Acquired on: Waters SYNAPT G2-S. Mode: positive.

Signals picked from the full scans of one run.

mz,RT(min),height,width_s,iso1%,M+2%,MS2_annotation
216.054,7.26,2.1e3,16,-,-,
322.054,7.26,2.0e3,15,-,-,
251.009,7.26,2.0e3,20,-,-,
136.014,7.26,1.9e3,16,-,-,
202.108,7.26,1.7e3,12,-,-,
112.052,7.26,1.7e3,20,-,-,
686.204,7.32,1.5e3,28,-,-,
118.086,7.40,2.0e5,33,5,1,
133.032,7.40,2.3e3,20,-,-,
176.875,7.46,1.9e3,20,-,-,
160.901,7.46,1.4e3,20,-,-,
195.036,7.59,2.8e3,20,-,-,
116.968,7.59,1.4e3,15,-,-,
139.058,7.67,9.1e3,36,-,-,
799.245,7.67,5.3e3,36,78,63,
176.165,7.67,4.5e3,12,-,-,
686.197,7.67,3.3e3,48,-,-,
238.094,7.67,1.3e3,25,-,-,
141.048,7.73,3.2e3,16,8,-,
178.144,7.73,2.4e3,28,-,-,
282.068,7.73,2.2e3,16,-,-,
200.122,7.79,9.2e3,20,13,-,
137.071,7.79,4.3e3,12,17,-,
244.111,7.79,2.2e3,15,-,-,
276.179,7.79,2.0e3,15,-,-,
283.122,7.87,2.0e3,23,-,-,
138.055,7.92,1.2e5,36,-,-,
102.092,7.92,2.5e4,21,-,-,
364.903,7.92,3.8e3,36,-,-,
348.929,7.92,2.8e3,36,-,-,
120.045,7.92,1.6e3,21,-,-,
495.924,7.92,1.5e3,36,-,-,
366.902,7.92,1.3e3,48,-,-,
119.118,7.92,1.2e3,16,-,-,
120.102,8.00,6.5e4,21,6,-,
262.165,8.00,5.2e4,16,13,1,
122.071,8.00,2.7e4,20,8,-,
144.048,8.00,2.2e4,20,-,-,
265.112,8.00,8.9e3,20,16,-,Thiamine; C12H17N4OS [M]+
201.934,8.00,5.1e3,56,-,-,
124.025,8.00,2.1e3,81,-,-,
174.113,8.00,1.8e3,20,-,-,
332.956,8.00,1.5e3,56,-,-,
204.123,8.06,1.3e5,17,8,1,
145.050,8.06,1.5e4,17,-,-,
281.050,8.06,2.8e3,48,23,-,
185.960,8.06,2.6e3,53,-,-,
473.938,8.06,2.0e3,32,-,-,
216.055,8.06,2.0e3,17,-,-,
451.954,8.06,1.6e3,40,-,-,
326.942,8.06,1.4e3,37,-,-,
136.076,8.14,1.2e4,15,8,-,
160.097,8.14,1.0e4,20,-,-,
119.050,8.14,7.1e3,15,-,-,
165.055,8.14,6.2e3,15,11,-,
123.044,8.14,6.1e3,15,-,-,
147.044,8.14,4.9e3,15,-,-,
811.031,8.14,3.1e3,24,28,37,
182.081,8.14,3.1e3,20,-,-,
435.982,8.14,2.1e3,25,-,-,
473.934,8.14,1.8e3,33,-,-,
189.018,8.14,1.4e3,33,-,-,
126.022,8.20,6.7e4,24,3,5,
413.999,8.20,1.2e4,20,6,13,
108.012,8.20,1.1e4,28,-,-,
288.984,8.20,8.4e3,25,-,-,
163.969,8.20,7.7e3,37,-,-,
773.074,8.20,7.3e3,17,19,30,
251.037,8.20,4.3e3,17,-,-,
134.118,8.20,4.0e3,37,-,-,
539.019,8.20,3.8e3,17,21,27,
376.051,8.20,3.6e3,17,-,-,
501.064,8.20,3.6e3,17,-,-,
163.979,8.20,3.1e3,24,-,-,
789.047,8.20,3.0e3,17,20,30,
148.004,8.20,3.0e3,24,-,-,
310.966,8.20,2.5e3,25,-,-,
523.045,8.20,2.3e3,24,-,-,
686.013,8.20,2.2e3,20,-,-,
401.250,8.20,2.2e3,12,-,-,
188.129,8.20,2.0e3,20,-,-,
273.005,8.20,1.9e3,25,27,-,
626.079,8.20,1.9e3,17,-,-,
273.019,8.20,1.8e3,24,-,-,
398.017,8.20,1.4e3,28,-,-,
795.059,8.20,1.3e3,20,-,-,
171.150,8.26,2.1e3,48,-,-,
127.024,8.26,2.0e3,28,-,-,
188.176,8.26,1.9e3,45,-,-,
811.019,8.26,1.7e3,32,-,-,
848.984,8.26,1.6e3,32,-,-,
169.986,8.26,1.4e3,53,-,-,
311.160,8.34,4.7e4,17,16,-,
758.219,8.34,1.5e4,73,-,-,
832.238,8.34,1.1e4,53,-,-,
760.218,8.34,8.4e3,76,58,23,
834.237,8.34,7.4e3,56,53,-,
168.044,8.34,3.4e3,13,-,-,
169.134,8.34,2.5e3,53,-,-,
148.097,8.34,2.5e3,23,-,-,
205.068,8.34,1.9e3,17,-,-,
302.218,8.34,1.7e3,13,-,-,
240.232,8.34,1.6e3,56,22,-,
469.045,8.34,1.5e3,20,-,-,
228.098,8.34,1.4e3,17,-,-,
139.051,8.34,1.3e3,20,-,-,
224.129,8.34,1.3e3,76,-,-,
833.012,8.34,1.3e3,32,-,-,
123.056,8.40,7.5e3,16,-,-,
344.032,8.40,4.0e3,13,-,-,
130.087,8.40,3.3e3,12,-,-,
141.066,8.40,2.6e3,28,-,-,
289.176,8.40,2.5e3,16,-,-,
186.076,8.40,2.0e3,16,-,-,
226.180,8.40,1.7e3,48,18,-,
158.996,8.40,1.6e3,16,-,-,
184.060,8.40,1.3e3,13,-,-,
209.154,8.40,1.3e3,28,-,-,
248.149,8.47,3.3e5,16,11,1,
203.053,8.47,2.1e4,16,6,-,
198.087,8.47,1.7e4,13,-,-,
189.076,8.47,1.3e4,16,9,-,
110.071,8.47,9.9e3,13,-,-,
157.061,8.47,4.0e3,16,-,-,
130.050,8.47,4.0e3,20,-,-,
111.055,8.47,3.4e3,16,-,-,
187.108,8.47,2.3e3,16,-,-,
103.039,8.47,2.2e3,20,-,-,
759.219,8.53,1.0e4,73,-,-,
156.077,8.53,4.4e3,13,-,-,
348.170,8.53,3.0e3,16,-,-,
212.105,8.53,2.7e3,16,-,-,
399.088,8.53,1.8e3,20,-,-,
136.062,8.53,1.4e3,13,-,-,
684.200,8.61,9.9e3,81,-,-,
116.071,8.61,9.0e3,15,-,-,
833.239,8.61,8.8e3,53,-,-,
162.112,8.61,6.9e3,15,-,-,
686.199,8.61,5.8e3,45,42,15,
219.025,8.61,4.7e3,23,-,-,
323.038,8.61,2.8e3,15,-,-,
836.233,8.61,2.1e3,48,-,-,
194.154,8.61,2.0e3,61,-,-,
134.081,8.61,1.3e3,15,-,-,
204.134,8.67,3.5e4,20,10,2,
158.129,8.67,2.6e3,20,-,-,
355.069,8.67,2.5e3,48,-,-,
176.128,8.81,2.7e4,20,9,-,
705.128,8.81,3.6e3,37,65,72,
117.055,8.81,2.0e3,20,-,-,
375.212,8.81,1.4e3,40,-,-,
459.161,8.81,1.3e3,17,-,-,
176.875,8.86,1.9e5,25,1,19,
186.106,8.86,1.2e5,17,9,4,C8H16N3S+
268.051,8.86,1.2e5,17,10,11,
230.096,8.86,7.2e4,17,11,5,C9H16N3O2S+
127.033,8.86,2.2e4,17,-,-,
164.988,8.86,2.0e4,17,-,-,
306.007,8.86,1.5e4,17,-,-,
184.090,8.86,1.5e4,21,16,-,
457.166,8.86,1.4e4,17,-,-,
180.983,8.86,9.5e3,17,-,-,
314.787,8.86,7.8e3,28,-,-,
224.062,8.86,6.8e3,17,-,-,
495.123,8.86,6.8e3,17,-,-,
240.900,8.86,4.8e3,12,-,-,
284.890,8.86,4.7e3,12,-,-,
208.978,8.86,4.4e3,17,-,-,
246.934,8.86,4.3e3,17,-,-,
245.107,8.86,4.1e3,17,-,-,
283.062,8.86,4.0e3,17,-,-,
510.662,8.86,2.9e3,25,-,-,
228.080,8.86,2.4e3,21,13,-,
412.763,8.86,2.4e3,21,-,-,
550.675,8.86,2.1e3,25,-,-,
652.608,8.86,2.0e3,25,-,-,
136.940,8.86,1.8e3,21,-,-,
436.724,8.86,1.6e3,28,-,-,
752.570,8.86,1.5e3,24,42,65,
252.077,8.86,1.3e3,17,-,-,
528.629,8.86,1.3e3,28,-,-,
297.144,8.94,1.7e4,17,-,-,
452.698,8.94,9.9e3,25,5,52,
370.753,8.94,7.0e3,25,-,-,
245.161,8.94,6.1e3,20,-,-,
590.610,8.94,4.6e3,25,42,70,
781.147,8.94,4.5e3,32,49,35,
508.664,8.94,4.0e3,25,-,-,
160.901,8.94,3.8e3,44,-,-,
372.751,8.94,3.0e3,28,-,-,
180.872,8.94,3.0e3,28,-,-,
316.785,8.94,2.9e3,21,-,-,
552.654,8.94,2.7e3,25,-,-,
690.566,8.94,2.4e3,12,23,67,
468.730,8.94,1.7e3,25,-,-,
730.522,8.94,1.5e3,25,-,-,
790.525,8.94,1.3e3,25,-,-,
522.654,8.94,1.3e3,20,46,-,
779.148,9.00,6.4e3,37,-,-,
780.149,9.00,5.2e3,32,-,-,
